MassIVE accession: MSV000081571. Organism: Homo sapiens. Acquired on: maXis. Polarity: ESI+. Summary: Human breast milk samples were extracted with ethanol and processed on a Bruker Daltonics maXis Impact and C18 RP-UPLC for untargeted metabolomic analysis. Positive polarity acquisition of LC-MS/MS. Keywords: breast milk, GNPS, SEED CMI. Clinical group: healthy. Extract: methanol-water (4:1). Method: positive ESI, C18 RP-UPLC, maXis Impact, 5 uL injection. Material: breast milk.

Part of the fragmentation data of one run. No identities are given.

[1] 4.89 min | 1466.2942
strong (>30%): 226.1176 345.1779 436.2599 1466.3024
medium (5-30%): 157.1306 183.1474 185.1323 211.1449 226.1509 282.1787 299.2099 323.1675 328.1516 346.1791 395.2620 408.2559 415.2560 438.2366 450.2407 507.2896 511.2758 533.3072 552.3181 555.3169 620.3757 666.3643 780.4296 781.4288 782.4293 785.4443 862.5020 1143.6815 1402.8043 1402.9895 1403.3976 1403.6117

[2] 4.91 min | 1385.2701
strong (>30%): 226.1189 345.1758
medium (5-30%): 183.1480 198.1233 227.1225 327.1626 328.1479 346.1782 408.2647 436.2539 555.3131 556.3208 697.3664 780.4218 781.4353 1385.2760
weak (<5%): 211.1442 230.1132 323.1701 388.1651 437.2563 438.2371 557.3197 598.3004 782.4333 893.9839

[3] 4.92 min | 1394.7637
strong (>30%): 226.1182 345.1804 438.2331 555.3115 1394.7565
medium (5-30%): 110.0742 183.1510 211.1439 217.1366 311.2200 323.1772 325.1799 327.1669 339.2018 377.2184 408.2648 436.2587 437.2591 444.2371 556.3341 640.8836 780.4165 781.4268 1062.5691 1274.6598 1385.0286 1385.2621 1385.5106 1385.7684 1386.9763 1390.5078 1390.7651 1391.0045 1391.2616 1391.3005 1391.5466

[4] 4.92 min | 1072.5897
strong (>30%): 183.1489 226.1177 345.1769 436.2536
medium (5-30%): 169.1366 198.1238 199.1112 199.1411 204.0885 211.1417 227.1043 242.1569 260.1025 279.1701 286.1467 323.1688 327.1666 346.1845 392.7684 401.2361 408.2610 440.2577 507.2228 511.2813 598.2974 616.3397 624.3752 662.4119 663.4136 684.3670 697.3675 698.3531 753.4401 780.4401 884.4809 898.5121

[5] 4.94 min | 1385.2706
strong (>30%): 226.1188 345.1756 436.2544 780.4242
medium (5-30%): 183.1506 198.1232 227.1224 323.1697 327.1661 328.1493 346.1780 408.2647 437.2544 438.2401 555.3166 556.3115 781.4266 1385.2664
weak (<5%): 115.0836 211.1413 339.2051 470.2357 598.2990 640.3812 697.3608 879.4861 893.4854 1354.4381

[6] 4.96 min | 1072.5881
strong (>30%): 183.1479 198.1245 226.1192 323.1714 345.1746 438.2331
medium (5-30%): 101.0697 115.0857 183.1117 184.1596 199.1831 211.1426 226.1515 227.1190 240.0983 242.1491 245.1269 257.1218 268.1666 325.1847 327.1672 354.1834 368.2308 436.2566 437.2554 440.2466 470.2404 473.2427 480.3100 488.2742 511.2910 512.2955 599.2968 624.3724 903.5170 1059.6060

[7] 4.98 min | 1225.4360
strong (>30%): 226.1187 345.1767 436.2538
medium (5-30%): 129.1000 169.1319 183.1489 211.1437 227.1216 228.1313 268.1655 298.1795 323.1683 327.1631 328.1651 346.1799 354.1762 355.1799 410.2412 420.2487 453.2416 480.3264 507.2130 511.2882 552.3024 555.3131 598.2983 624.3793 640.3926 679.3999 719.3941 777.4632 780.4274 784.9299 834.7025 863.4706 1143.6488

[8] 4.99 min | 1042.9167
strong (>30%): 211.1440 226.1182 436.2531 438.2331
medium (5-30%): 110.0713 115.0862 181.0962 183.1488 198.1239 212.1440 226.1548 227.1188 257.1240 260.1034 309.1554 323.1699 327.1678 339.1995 341.1823 354.1741 388.1634 408.2650 439.2369 440.2450 452.2870 453.2415 470.2412 487.2668 507.2218 511.2857 598.3000 624.3658 640.3745 640.8896 697.3687 946.5313

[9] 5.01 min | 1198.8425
strong (>30%): 183.1487 211.1436 226.1183 436.2533
medium (5-30%): 169.1308 226.1550 227.1197 257.1232 260.1053 268.1642 309.1548 323.1696 327.1658 339.2008 354.1716 422.2318 437.2562 452.2862 453.2470 470.2456 487.2554 511.2822 598.2981 599.3012 624.3748 640.3655 663.4097 687.3793 687.8776 688.3767 697.3731 784.9417 834.4927 946.5208 1059.6255 1143.6368

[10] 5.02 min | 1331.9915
strong (>30%): 226.1173 345.1752 780.4220
medium (5-30%): 198.1231 227.1224 310.2110 327.1675 328.1523 346.1785 408.2608 436.2537 437.2550 555.3108 755.4426 781.4257
weak (<5%): 183.1482 197.1287 211.1447 231.1086 339.2051 427.2364 540.3188 556.3191 598.3019 782.4400 1283.7246

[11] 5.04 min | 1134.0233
strong (>30%): 226.1198 345.1743 436.2506
medium (5-30%): 101.0685 183.1478 197.1256 198.1224 211.1432 227.1210 240.0967 245.1292 257.1266 280.1670 309.1505 310.2066 323.1728 327.1659 339.2030 346.1777 367.2383 426.2302 437.2582 440.2526 453.2407 458.2609 470.2417 511.2795 552.3073 598.2990 624.3703 625.3668 697.3690 780.4107 905.4762 1059.6042 1060.6085

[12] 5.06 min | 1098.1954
strong (>30%): 183.1491 211.1432 226.1184 323.1712 436.2557
medium (5-30%): 101.0720 110.0715 115.0880 197.1262 198.1238 217.1332 227.1207 260.1046 309.1548 324.1738 327.1658 339.2031 345.1768 354.1753 396.2286 437.2605 448.2282 453.2461 470.2412 507.2260 511.2905 552.3096 572.3209 598.2955 624.3737 625.3724 640.3803 697.3705 729.4029 1059.6208 1060.6100
